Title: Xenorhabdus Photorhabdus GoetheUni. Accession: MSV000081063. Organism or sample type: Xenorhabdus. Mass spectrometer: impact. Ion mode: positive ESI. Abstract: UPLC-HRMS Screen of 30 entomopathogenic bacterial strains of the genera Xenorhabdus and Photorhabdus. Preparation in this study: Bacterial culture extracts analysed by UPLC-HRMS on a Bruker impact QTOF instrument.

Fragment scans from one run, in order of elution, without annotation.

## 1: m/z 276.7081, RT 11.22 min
105.0313|5.5 105.0692|6.4 115.0523|6.2 127.0536|9.7 142.0408|6.0 144.0792|7.0 149.0243|6.9 190.0796|7.8 191.0856|58.7 192.0929|94.2 201.0465|8.6 202.0778|20.1 203.0843|40.4 204.0938|18.2 205.1024|15.2 219.0809|11.9 220.0880|100.0 235.1108|11.9

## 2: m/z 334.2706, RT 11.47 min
99.0809|4.6 107.9652|6.7 114.0931|6.9 126.9688|4.9 129.9839|7.5 133.0649|4.6 145.8587|4.8 150.1311|5.2 165.0726|5.0 175.0332|4.6 184.8894|8.7 189.1276|6.3 220.1684|5.3 252.1957|4.8 293.0590|5.7 315.2780|6.4 331.2631|5.2 334.2708|100.0

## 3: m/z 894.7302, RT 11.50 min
142.0852|3.3 185.1646|4.2 196.1330|12.2 213.1595|11.3 326.2434|100.0 327.2467|18.2 439.3276|49.5 440.3310|12.5 552.4109|20.1 553.4144|6.5 665.4955|6.9 666.5003|3.0

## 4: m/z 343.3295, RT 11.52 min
98.0672|13.4 129.9864|14.4 131.0694|19.7 131.0822|13.0 140.0677|13.4 162.9070|13.7 163.1451|14.7 182.0603|13.7 192.0973|18.1 214.8868|19.7 216.0900|15.1 219.0789|14.1 220.0882|40.5 304.2594|16.4 314.3684|14.4 340.3534|25.8 341.2659|100.0 341.3259|14.1

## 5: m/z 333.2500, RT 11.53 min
99.1135|11.3 107.9626|12.3 129.9867|18.1 133.0848|18.1 142.0850|44.0 150.1291|24.5 151.0972|15.3 196.1328|17.7 197.9749|12.5 220.1679|54.2 221.1665|13.2 231.0808|13.4 276.7090|38.1 277.2130|22.3 293.2527|12.1 319.2935|13.2 326.2435|100.0 327.2457|37.9

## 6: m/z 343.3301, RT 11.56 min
97.9909|6.4 101.0746|6.1 106.0378|5.9 107.9641|7.4 111.0386|6.6 114.0884|7.2 118.0635|13.0 128.9487|7.7 130.0638|13.0 142.0433|7.8 144.1002|7.7 158.0598|9.9 210.2243|7.8 220.8681|6.1 221.0891|7.0 231.8210|5.9 243.0751|8.0 341.2660|100.0

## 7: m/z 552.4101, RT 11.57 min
95.0827|40.7 129.9963|34.1 130.0621|34.7 132.9864|40.1 133.0840|57.5 142.0843|73.6 176.0767|30.5 185.1659|85.6 196.1334|76.0 213.1591|100.0 252.8750|32.9 255.1721|35.9 276.7098|30.5 326.2423|85.0 372.2343|39.5 439.3268|55.1 489.5886|31.7 514.3576|34.1

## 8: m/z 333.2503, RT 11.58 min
97.0999|48.4 109.0984|38.2 129.9846|88.5 139.0863|28.0 150.1289|67.5 151.0970|63.7 197.9827|33.1 213.1582|53.5 220.1663|75.1 221.0916|29.3 227.1772|30.6 238.1590|38.8 248.8646|35.7 250.8663|59.9 294.2068|36.9 319.2899|46.5 326.2457|100.0 327.2484|33.1

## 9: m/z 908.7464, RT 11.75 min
185.1635|3.7 196.1333|10.8 199.1811|3.7 210.1480|16.9 213.1593|14.9 227.1744|8.4 326.2432|100.0 327.2466|18.7 340.2587|77.5 341.2619|16.7 439.3269|26.8 440.3295|7.2 453.3440|70.0 454.3470|17.5 566.4264|36.5 567.4304|13.3 679.5101|13.6 680.5140|5.7

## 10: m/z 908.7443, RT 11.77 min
185.1641|3.3 196.1324|9.6 210.1482|11.8 213.1600|11.1 227.1749|7.1 326.2436|100.0 327.2463|18.3 340.2585|54.2 341.2616|12.5 439.3273|20.1 440.3315|5.8 453.3427|49.8 454.3468|14.0 566.4274|26.7 567.4317|9.7 679.5107|9.6 680.5176|3.4

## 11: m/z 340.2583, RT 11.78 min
100.0735|29.4 100.1096|48.1 105.0679|30.6 107.0824|28.1 109.0257|26.2 109.1022|30.6 114.0912|100.0 129.9901|23.8 150.1525|27.5 191.0840|37.5 199.1799|23.8 203.0873|25.6 208.9643|28.8 237.8716|23.8 239.1524|30.6 239.2648|23.8 292.3229|43.8 326.8038|33.1

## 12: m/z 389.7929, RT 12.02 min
107.9649|37.3 111.0701|14.9 114.0908|24.5 133.0847|63.7 142.0836|18.6 145.0495|16.1 148.0196|16.8 149.0243|21.7 151.0976|32.6 177.1149|17.7 177.1553|14.9 184.8870|32.0 185.1642|15.2 195.1235|100.0 276.7113|16.5 277.2150|23.0 326.2584|17.4 327.2451|15.2

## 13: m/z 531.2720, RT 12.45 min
119.0840|100.0 120.0872|10.7 133.0636|11.9 135.0792|3.1 141.1116|5.2 263.1277|7.2

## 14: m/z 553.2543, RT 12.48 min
111.0431|1.7 119.0838|52.8 120.0875|21.6 121.0894|2.0 129.0527|2.2 133.0636|5.5 134.0673|3.4 135.0784|1.7 136.0825|1.9 263.1273|5.5 264.1310|5.2 285.1096|1.7 398.2029|1.6 419.1833|3.5 532.2759|2.5 553.2557|100.0

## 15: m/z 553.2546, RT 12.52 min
111.0433|3.8 119.0839|83.2 120.0875|27.0 121.0918|3.9 133.0632|10.4 134.0663|6.3 135.0784|3.9 157.0819|2.5 158.9631|4.0 226.9500|8.0 263.1279|6.5 264.1292|8.8 398.2045|4.4 399.2047|2.6 419.1821|4.6 532.2754|3.7 533.2820|3.6 553.2558|100.0

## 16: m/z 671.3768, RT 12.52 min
112.0855|25.4 119.0836|25.8 133.0849|28.7 141.1125|100.0 223.1537|22.5 267.1231|18.0 323.1840|36.7 326.2416|40.1 342.2690|42.2 342.7662|20.7 343.2705|11.1 371.2648|12.7 415.1740|21.6 433.1867|17.0 459.2830|16.7 489.2480|16.1 527.3017|14.3 531.2726|25.9

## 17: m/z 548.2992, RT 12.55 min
107.0839|8.9 111.0433|8.4 119.0844|100.0 120.0875|21.7 120.9940|13.9 133.0681|5.9 135.0793|9.9 197.1275|6.7 216.9209|6.2 249.0898|9.8 263.1290|17.7 413.3195|6.7 526.7281|5.9 531.2819|11.6 533.2798|6.0 544.3380|8.4 545.4042|55.0 546.4011|27.8

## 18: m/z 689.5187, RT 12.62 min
226.9509|6.5 239.2368|8.7 240.1292|3.6 313.2726|8.9 331.2838|4.3 353.2656|60.7 354.2696|100.0 355.2716|57.7 356.2751|8.5 359.2437|36.5 359.7454|21.1 360.2437|17.1 360.7417|4.6 479.2512|4.5 524.3854|13.3 524.8881|6.0 525.3801|7.0 525.8819|4.0

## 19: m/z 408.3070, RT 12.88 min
108.0401|11.9 122.0554|11.5 136.0708|11.5 137.0773|4.1 150.0868|7.2 164.1047|19.7 178.1199|23.4 179.1258|4.3 184.8893|5.0 192.1353|5.5 206.1514|11.5 221.1743|25.9 222.1772|4.4 248.1613|13.2 250.1773|100.0 251.1810|13.4 252.1849|4.6 266.1718|26.4

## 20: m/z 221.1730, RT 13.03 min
95.0830|21.6 96.9352|90.8 98.9462|14.6 113.9381|12.4 114.9470|20.3 115.9564|12.7 121.0997|19.7 126.9673|16.8 129.9370|12.7 135.9655|14.6 137.9635|29.8 141.9345|14.6 153.9557|14.0 159.9458|21.3 169.9391|15.2 191.0856|100.0 192.0860|41.3 219.0794|12.4

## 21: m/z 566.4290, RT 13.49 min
95.0822|5.5 158.9636|8.3 226.9512|33.4 241.0226|9.0 254.1451|16.7 267.2663|10.0 362.9243|8.7 385.7766|5.8 386.2791|7.4 387.2746|100.0 387.7758|38.9 388.2755|45.8 388.7753|25.7 389.2738|14.2 415.2314|5.7 507.2831|10.0 563.4102|6.5 564.6060|7.3

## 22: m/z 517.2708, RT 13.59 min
140.0672|7.1 141.1122|7.4 151.0947|7.3 157.0828|31.0 158.9651|30.4 162.9068|11.6 195.9557|6.1 211.9695|16.7 213.9673|7.4 226.9498|7.0 281.0470|5.6 343.2642|6.0 381.2984|100.0 382.3014|26.1 435.2368|5.8 479.2644|6.9 515.2831|6.2 515.3840|10.7

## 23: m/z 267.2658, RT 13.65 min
95.0841|100.0 97.1005|24.2 109.0987|24.7 115.9622|18.0 116.9717|24.4 118.9633|18.7 123.1142|16.4 126.9656|48.3 128.9630|17.2 135.9623|17.0 137.9616|14.7 148.9725|15.7 157.9746|40.3 158.9812|27.8 160.9779|17.7 166.9837|16.7 187.9843|16.5 190.0001|35.5

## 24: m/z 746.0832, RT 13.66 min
141.1123|8.5 267.2676|4.0 341.3049|5.5 381.2970|67.0 382.3002|100.0 383.3033|72.4 384.3055|12.3 387.2756|24.1 387.7774|12.8 388.2738|8.9 388.7744|5.1 566.4302|6.5 566.9310|4.2 567.4313|4.2 567.9305|3.3

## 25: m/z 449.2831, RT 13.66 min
133.0839|4.5 137.0160|4.3 177.1113|4.0 329.2398|4.3 381.2973|100.0 382.3023|15.9 383.3055|3.4 403.2799|4.3

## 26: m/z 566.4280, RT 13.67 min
97.0978|10.6 226.9521|51.3 254.1444|15.2 267.2679|41.9 341.3055|34.6 359.3142|8.8 362.9247|11.9 371.2255|17.3 387.2755|100.0 387.7782|44.1 388.2727|55.8 388.7743|20.6 389.2772|8.0 433.2436|18.3 435.2422|9.2 507.2841|16.1 564.6079|11.7 566.4324|8.3

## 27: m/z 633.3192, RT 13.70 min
119.0842|41.9 120.0880|17.2 121.0927|2.1 129.0540|2.2 133.0647|3.2 157.0668|1.8 158.9648|8.6 177.0943|1.5 220.1304|1.9 226.9509|15.9 264.1289|1.9 362.9250|3.0 430.9177|1.8 462.2407|1.7 580.3199|5.2 581.3172|1.6 612.3373|4.6 633.3209|100.0

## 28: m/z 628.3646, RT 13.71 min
106.9493|3.9 119.0839|100.0 129.9879|8.3 133.0635|7.8 133.0852|8.9 137.1331|4.1 158.9636|5.4 216.9205|7.5 226.9522|5.0 265.1913|6.2 349.1429|4.2 381.3039|6.9 415.2548|3.9 559.1500|4.2 579.3151|5.8 611.3414|9.1 625.3064|16.6 625.3514|6.1

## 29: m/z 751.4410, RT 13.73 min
98.0691|21.1 107.9635|17.3 112.0848|52.3 119.0845|46.1 141.1122|100.0 158.9648|41.0 174.1233|17.0 226.9516|89.9 252.8756|19.1 326.2441|18.3 362.9318|22.7 395.2788|53.9 408.3229|26.8 521.4084|18.6 544.2050|18.6 709.3785|85.1 710.3837|38.1 711.3799|43.3

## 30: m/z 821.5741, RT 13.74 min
98.0692|4.2 112.0856|32.3 119.0839|50.9 120.0880|4.9 141.1125|100.0 142.1155|5.4 226.9502|4.5 679.4584|4.1 681.4717|14.3 682.4781|7.2 722.4987|14.8 723.5004|7.2
